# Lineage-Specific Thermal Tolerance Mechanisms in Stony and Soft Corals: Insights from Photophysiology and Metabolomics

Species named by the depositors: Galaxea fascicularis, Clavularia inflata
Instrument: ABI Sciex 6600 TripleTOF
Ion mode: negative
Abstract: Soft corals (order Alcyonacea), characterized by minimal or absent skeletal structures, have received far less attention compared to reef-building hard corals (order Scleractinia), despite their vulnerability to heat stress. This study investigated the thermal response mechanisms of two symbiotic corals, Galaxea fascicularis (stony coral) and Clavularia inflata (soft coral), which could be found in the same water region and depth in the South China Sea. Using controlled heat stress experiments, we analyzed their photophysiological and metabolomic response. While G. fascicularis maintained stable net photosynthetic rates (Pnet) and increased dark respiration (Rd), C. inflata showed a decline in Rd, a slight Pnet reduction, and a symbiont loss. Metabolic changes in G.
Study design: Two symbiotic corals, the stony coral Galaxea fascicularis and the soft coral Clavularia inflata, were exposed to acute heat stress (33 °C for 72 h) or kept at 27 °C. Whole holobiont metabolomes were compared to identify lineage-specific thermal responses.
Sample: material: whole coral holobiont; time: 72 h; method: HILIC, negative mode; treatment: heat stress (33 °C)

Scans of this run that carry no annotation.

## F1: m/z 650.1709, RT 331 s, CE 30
61.989 | 100
489.865 | 6
590.163 | 7
590.189 | 9

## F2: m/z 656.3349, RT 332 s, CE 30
460.763 | 56
488.780 | 100
496.717 | 58
514.769 | 44
558.693 | 61

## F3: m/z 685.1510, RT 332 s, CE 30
587.179 | 100
625.129 | 4
625.160 | 2

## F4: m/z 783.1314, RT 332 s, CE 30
587.179 | 100
587.214 | 18
625.117 | 23
685.154 | 14

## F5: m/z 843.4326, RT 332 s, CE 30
156.989 | 9
587.167 | 29
587.192 | 42
795.417 | 39
825.413 | 59
843.428 | 100

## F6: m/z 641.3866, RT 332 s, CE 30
597.326 | 32
641.389 | 100

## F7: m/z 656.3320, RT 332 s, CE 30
114.981 | 5
434.785 | 10
488.787 | 14
496.695 | 42
496.734 | 11
514.687 | 11
514.716 | 15
558.688 | 12
656.324 | 100

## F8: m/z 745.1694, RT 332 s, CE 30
156.994 | 4
585.323 | 2
587.184 | 100
625.142 | 9
685.149 | 13
727.343 | 2

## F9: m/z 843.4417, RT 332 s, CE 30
587.171 | 100
825.423 | 12

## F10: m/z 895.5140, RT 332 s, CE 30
851.476 | 7
851.513 | 5
895.517 | 100

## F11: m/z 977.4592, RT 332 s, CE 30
895.525 | 33
977.469 | 100

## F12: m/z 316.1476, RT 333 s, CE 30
96.045 | 46
256.232 | 100

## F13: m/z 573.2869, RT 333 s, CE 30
374.762 | 21
380.184 | 5
397.207 | 33
441.241 | 23
511.250 | 31
529.340 | 25
538.253 | 13
555.287 | 100

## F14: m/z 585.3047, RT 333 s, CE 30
585.188 | 57
585.305 | 100
585.361 | 57
585.381 | 14

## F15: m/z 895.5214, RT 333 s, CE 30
851.501 | 14
895.521 | 100

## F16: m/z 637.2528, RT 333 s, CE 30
563.220 | 35
593.227 | 100
593.257 | 21

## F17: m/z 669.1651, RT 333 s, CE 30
361.050 | 6
587.192 | 3
609.136 | 14
609.158 | 19
609.175 | 24
625.128 | 100

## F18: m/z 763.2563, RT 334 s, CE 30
59.019 | 5
131.046 | 14
175.070 | 100

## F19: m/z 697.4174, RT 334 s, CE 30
153.065 | 1
156.984 | 1
475.747 | 3
667.407 | 20
695.206 | 1
697.423 | 100

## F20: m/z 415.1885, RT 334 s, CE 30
61.989 | 64
153.062 | 100

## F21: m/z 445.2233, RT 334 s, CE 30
61.990 | 10
366.162 | 100

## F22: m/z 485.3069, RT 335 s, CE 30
145.097 | 13
441.327 | 6
485.305 | 100

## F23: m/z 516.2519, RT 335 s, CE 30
320.830 | 16
366.171 | 60
429.291 | 25
472.297 | 100
486.298 | 46

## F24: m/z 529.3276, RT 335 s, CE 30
485.304 | 100
529.333 | 7

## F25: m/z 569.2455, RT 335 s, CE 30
569.242 | 100
569.279 | 9
569.303 | 3

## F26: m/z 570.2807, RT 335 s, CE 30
526.236 | 21
526.253 | 61
570.284 | 100

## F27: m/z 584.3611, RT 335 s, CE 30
584.324 | 6
584.354 | 100

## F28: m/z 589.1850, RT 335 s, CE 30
472.903 | 100

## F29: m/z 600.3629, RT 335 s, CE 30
570.351 | 35
600.369 | 100

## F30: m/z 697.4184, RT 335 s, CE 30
697.291 | 8
697.423 | 100
697.474 | 6
